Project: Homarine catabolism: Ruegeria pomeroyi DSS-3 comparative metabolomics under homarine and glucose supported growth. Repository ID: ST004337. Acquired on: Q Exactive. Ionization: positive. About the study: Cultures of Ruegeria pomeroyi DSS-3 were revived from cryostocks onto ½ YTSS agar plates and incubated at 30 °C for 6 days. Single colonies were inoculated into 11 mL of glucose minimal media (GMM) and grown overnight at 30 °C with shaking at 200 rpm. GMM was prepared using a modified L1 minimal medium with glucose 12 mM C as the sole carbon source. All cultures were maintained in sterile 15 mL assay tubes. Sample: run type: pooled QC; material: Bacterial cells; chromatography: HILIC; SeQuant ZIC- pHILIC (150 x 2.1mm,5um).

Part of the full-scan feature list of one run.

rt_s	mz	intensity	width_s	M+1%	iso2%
86	303.1590	4.9e4	12	-	-
87	410.2024	1.7e5	18	-	-
87	456.3172	1.5e5	22	-	-
87	366.2849	1.3e5	24	-	-
87	444.3434	1.2e5	21	-	-
87	442.3011	8.0e4	7	-	-
87	346.2018	7.5e4	16	-	-
87	319.1903	7.0e4	15	-	-
87	428.2857	6.8e4	15	-	-
87	404.2446	6.2e4	5	-	-
87	396.2008	5.7e4	12	-	-
87	340.2118	5.5e4	8	-	-
87	191.1109	5.0e4	6	-	-
88	380.1917	1.4e5	22	-	-
88	382.2077	1.3e5	14	-	-
88	532.2603	1.2e5	6	-	-
88	308.1340	1.1e5	15	-	-
88	426.2330	1.1e5	27	-	-
88	332.2220	1.0e5	22	-	-
88	369.2678	9.6e4	17	-	-
88	271.1692	9.5e4	20	-	-
88	60.0582	9.1e4	39	-	-
88	428.3223	8.9e4	19	-	-
88	299.1642	8.9e4	14	-	-
88	472.3482	8.8e4	14	-	-
88	334.2011	8.6e4	17	-	-
88	362.1810	6.7e4	17	-	-
88	471.2627	6.4e4	14	-	-
88	315.1591	6.3e4	26	-	-
88	333.2058	6.2e4	12	-	-
88	289.1437	4.5e4	7	-	-
89	190.0499	7.6e4	17	-	-
89	322.2013	6.5e4	19	-	-
89	414.3061	6.3e4	16	-	-
89	334.1861	6.2e4	16	-	-
89	212.1435	4.7e4	38	-	-
90	362.1999	1.3e5	13	-	-
90	291.1438	1.2e5	10	-	-
90	589.2887	1.0e5	20	-	-
90	213.1485	7.9e4	21	-	-
90	331.1902	7.7e4	9	-	-
90	468.2437	7.6e4	11	-	-
90	412.2547	7.3e4	6	-	-
90	329.1746	6.8e4	11	-	-
90	360.1816	5.6e4	11	-	-
90	82.0532	4.9e4	9	-	-
90	257.1537	4.0e4	14	-	-
91	195.1381	1.4e5	11	-	-
91	310.2219	1.3e5	16	-	-
91	303.1953	1.2e5	20	-	-
91	285.1850	1.1e5	9	-	-
91	330.2069	1.0e5	18	-	-
91	91.0548	9.5e4	29	-	-
91	181.1223	9.1e4	14	-	-
91	332.1863	8.6e4	27	-	-
91	287.1639	8.5e4	20	-	-
91	237.1850	7.6e4	17	-	-
91	504.3369	7.4e4	17	-	-
91	247.1653	7.0e4	17	-	-
91	258.2066	6.2e4	7	-	-
91	264.1806	5.9e4	17	-	-
91	221.1540	5.8e4	15	-	-
91	284.1859	3.7e4	11	-	-
92	228.1496	1.7e5	16	-	-
92	366.2130	8.7e4	12	-	-
92	340.2591	8.0e4	20	-	-
92	269.1538	7.4e4	13	-	-
92	531.2846	6.8e4	16	-	-
92	518.3533	6.6e4	7	-	-
92	249.1848	5.4e4	15	-	-
92	239.1642	5.3e4	10	-	-
92	235.1692	4.9e4	10	-	-
92	307.1540	4.8e4	15	-	-
92	482.2592	4.0e4	9	-	-
93	289.2009	1.3e5	20	-	-
93	163.0754	1.3e5	15	-	-
93	336.2019	9.5e4	15	-	-
93	101.0602	8.7e4	19	-	-
93	230.2116	7.3e4	16	-	-
93	289.1764	7.3e4	13	-	-
93	444.3165	7.1e4	15	-	-
93	241.1799	6.3e4	14	-	-
93	247.1329	5.3e4	7	-	-
93	502.3585	5.3e4	8	-	-
93	378.2276	5.2e4	13	-	-
93	532.3693	3.9e4	5	-	-
94	396.2234	1.6e5	16	-	-
94	296.2069	1.4e5	16	-	-
94	321.1551	1.4e5	6	-	-
94	363.2129	1.2e5	11	-	-
94	354.2126	9.1e4	16	-	-
94	386.3016	8.9e4	13	-	-
94	376.2138	8.4e4	16	-	-
94	384.2591	8.3e4	15	-	-
94	398.2391	8.2e4	9	-	-
94	109.1016	8.0e4	30	-	-
94	350.1963	7.2e4	18	-	-
94	251.1643	6.1e4	7	-	-
94	346.1858	5.4e4	19	-	-
94	223.1691	5.3e4	10	-	-
